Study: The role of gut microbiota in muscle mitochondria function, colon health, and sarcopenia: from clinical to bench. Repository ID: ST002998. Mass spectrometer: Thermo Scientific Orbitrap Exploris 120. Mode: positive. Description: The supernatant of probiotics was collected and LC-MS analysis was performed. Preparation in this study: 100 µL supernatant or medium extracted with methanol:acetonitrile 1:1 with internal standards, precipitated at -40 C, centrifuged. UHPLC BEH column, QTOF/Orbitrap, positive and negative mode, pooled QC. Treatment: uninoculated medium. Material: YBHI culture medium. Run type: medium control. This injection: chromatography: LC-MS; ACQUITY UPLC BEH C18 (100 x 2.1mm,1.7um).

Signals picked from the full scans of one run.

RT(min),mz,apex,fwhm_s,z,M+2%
3.68,454.3,8.5e5,5,-,-
3.68,235.1,6.0e5,11,-,-
3.68,1033.0,5.7e5,5,-,-
3.68,74.1,3.7e5,9,-,-
3.68,71.4,3.6e5,4,-,-
3.68,75.5,2.7e5,5,-,-
3.68,727.4,2.7e5,5,-,-
3.68,902.5,2.3e5,5,-,-
3.70,411.2,2.6e6,3,1,-
3.70,593.3,2.3e6,3,1,18
3.70,690.3,2.2e6,4,-,-
3.70,187.1,2.1e6,4,-,-
3.70,178.1,2.0e6,5,-,-
3.70,335.1,1.3e6,5,1,-
3.70,338.2,1.3e6,3,-,-
3.70,311.1,1.2e6,4,-,-
3.70,205.1,1.1e6,3,-,-
3.70,397.2,7.8e5,7,-,-
3.70,481.2,6.0e5,7,-,-
3.70,842.4,5.6e5,4,1,-
3.70,264.1,4.4e5,7,-,-
3.70,427.2,4.0e5,9,-,-
3.70,691.8,3.9e5,4,-,-
3.70,726.9,3.6e5,6,-,-
3.70,738.3,3.6e5,5,-,-
3.70,95.1,3.5e5,5,-,-
3.70,845.4,3.4e5,7,-,-
3.70,609.3,3.3e5,3,-,-
3.70,199.1,3.1e5,8,-,-
3.71,398.2,3.1e6,3,1,-
3.71,597.3,2.7e6,3,1,-
3.71,415.2,1.6e6,4,-,-
3.71,877.4,1.5e6,3,1,-
3.71,282.1,1.2e6,6,-,-
3.71,658.4,1.1e6,6,-,-
3.71,309.1,1.1e6,3,-,-
3.71,619.3,9.3e5,3,1,-
3.71,437.2,8.9e5,5,-,-
3.71,418.3,8.7e5,3,-,-
3.71,584.3,7.7e5,6,-,-
3.71,293.1,7.4e5,3,-,-
3.71,884.5,5.9e5,5,-,-
3.71,634.4,5.9e5,6,-,-
3.71,290.1,5.5e5,4,-,-
3.71,271.1,5.5e5,7,-,-
3.71,808.5,5.0e5,7,-,-
3.71,495.3,4.9e5,4,-,-
3.71,1025.0,4.6e5,3,-,-
3.71,462.2,4.4e5,3,-,-
3.71,888.5,3.8e5,3,-,-
3.71,654.8,3.1e5,3,-,-
3.71,870.4,3.0e5,9,-,-
3.71,712.3,2.8e5,3,-,-
3.71,622.3,2.6e5,7,-,-
3.71,193.1,2.2e5,5,-,-
3.72,835.4,2.8e6,5,1,20
3.72,774.4,2.3e6,3,-,-
3.72,366.2,1.3e6,5,-,-
3.72,228.2,9.9e5,3,-,-
3.72,589.4,9.1e5,2,-,-
3.72,401.2,8.2e5,4,-,-
3.72,834.4,6.6e5,5,-,-
3.72,683.3,6.4e5,5,-,-
3.72,538.3,5.4e5,4,-,-
3.72,483.2,4.9e5,9,-,-
3.72,469.2,3.9e5,11,-,-
3.72,239.1,3.1e5,7,-,-
3.72,851.4,2.4e5,3,-,-
3.73,472.2,2.9e6,3,1,30
3.73,423.2,2.6e6,8,-,-
3.73,568.3,2.1e6,4,1,30
3.73,661.3,1.8e6,3,-,-
3.73,301.1,1.5e6,4,-,-
3.73,578.2,1.4e6,3,1,-
3.73,690.7,1.2e6,5,-,-
3.73,218.1,1.1e6,3,-,-
3.73,268.2,1.1e6,3,-,-
3.73,1035.5,1.0e6,5,1,-
3.73,387.2,1.0e6,5,-,-
3.73,1035.0,9.4e5,4,1,-
3.73,691.0,9.3e5,5,-,-
3.73,225.1,8.2e5,3,-,-
3.73,833.9,8.0e5,6,1,-
3.73,112.1,8.0e5,5,-,-
3.73,494.2,6.5e5,3,-,-
3.73,445.2,5.8e5,7,-,-
3.73,1082.5,5.4e5,4,-,-
3.73,736.4,5.0e5,5,-,-
3.73,128.1,4.0e5,33,-,-
3.73,942.5,3.9e5,5,-,-
3.73,852.4,3.3e5,3,-,-
3.73,171.1,3.2e5,3,-,-
3.73,844.9,2.4e5,5,-,-
3.73,498.2,2.4e5,3,-,-
3.74,190.1,3.7e6,3,1,-
3.74,925.6,2.8e6,3,-,-
3.74,173.1,2.4e6,3,-,-
3.74,304.1,2.2e6,9,-,-
3.74,373.2,1.9e6,5,-,-
3.74,450.3,1.8e6,5,-,-
